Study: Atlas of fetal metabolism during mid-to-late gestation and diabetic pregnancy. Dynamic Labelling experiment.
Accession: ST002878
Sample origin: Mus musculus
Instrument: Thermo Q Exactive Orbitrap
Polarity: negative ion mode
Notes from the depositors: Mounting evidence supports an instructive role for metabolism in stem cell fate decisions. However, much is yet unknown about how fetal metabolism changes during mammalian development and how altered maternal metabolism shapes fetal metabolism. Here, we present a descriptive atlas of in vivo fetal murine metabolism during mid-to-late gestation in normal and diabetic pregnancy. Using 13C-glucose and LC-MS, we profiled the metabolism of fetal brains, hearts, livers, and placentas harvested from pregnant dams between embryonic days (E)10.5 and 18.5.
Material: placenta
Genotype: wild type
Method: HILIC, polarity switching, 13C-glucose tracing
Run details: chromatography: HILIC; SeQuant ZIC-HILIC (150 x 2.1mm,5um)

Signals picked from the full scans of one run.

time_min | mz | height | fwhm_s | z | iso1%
7.97 | 666.0092 | 9.4e4 | 14 | - | -
7.97 | 221.0652 | 7.8e4 | 27 | - | -
7.97 | 305.5422 | 7.8e4 | 24 | - | -
7.97 | 650.0350 | 7.7e4 | 13 | - | -
7.97 | 426.1598 | 7.4e4 | 17 | - | -
7.97 | 341.1072 | 6.4e4 | 31 | - | -
7.97 | 606.0200 | 5.8e4 | 20 | - | -
7.97 | 188.9377 | 3.5e4 | 24 | - | -
7.97 | 228.9306 | 2.4e4 | 14 | - | -
7.97 | 166.0601 | 2.2e4 | 49 | - | -
7.97 | 232.9233 | 1.9e4 | 21 | - | -
7.97 | 186.1121 | 1.4e4 | 40 | - | -
7.97 | 208.0964 | 1.4e4 | 24 | - | -
8.03 | 145.0126 | 2.2e5 | 17 | 1 | 15
8.03 | 258.0372 | 2.0e5 | 27 | - | -
8.03 | 612.0914 | 1.9e5 | 27 | 1 | 18
8.03 | 396.1127 | 1.1e5 | 24 | 1 | 18
8.03 | 635.1190 | 8.0e4 | 20 | - | -
8.03 | 202.0706 | 7.9e4 | 36 | - | -
8.03 | 275.0434 | 6.7e4 | 27 | - | -
8.03 | 616.1467 | 6.1e4 | 20 | 1 | 35
8.03 | 588.0730 | 5.7e4 | 24 | - | -
8.03 | 299.9044 | 5.1e4 | 13 | - | -
8.03 | 807.0276 | 5.1e4 | 13 | - | -
8.03 | 102.0262 | 4.8e4 | 23 | - | -
8.03 | 123.9004 | 4.1e4 | 176 | - | -
8.03 | 243.0471 | 4.1e4 | 27 | - | -
8.03 | 337.0764 | 3.4e4 | 20 | - | -
8.03 | 151.5190 | 2.4e4 | 20 | - | -
8.03 | 97.0279 | 2.1e4 | 27 | - | -
8.03 | 188.0338 | 2.0e4 | 53 | - | -
8.03 | 173.0443 | 1.9e4 | 43 | - | -
8.03 | 189.0758 | 1.8e4 | 34 | - | -
8.03 | 404.1027 | 1.8e4 | 13 | - | -
8.03 | 94.9821 | 1.6e4 | 33 | - | -
8.03 | 162.0657 | 1.4e4 | 37 | - | -
8.09 | 103.0385 | 1.4e5 | 13 | - | -
8.09 | 217.9588 | 1.1e5 | 17 | - | -
8.09 | 122.0231 | 8.4e4 | 13 | - | -
8.09 | 283.9308 | 8.2e4 | 20 | - | -
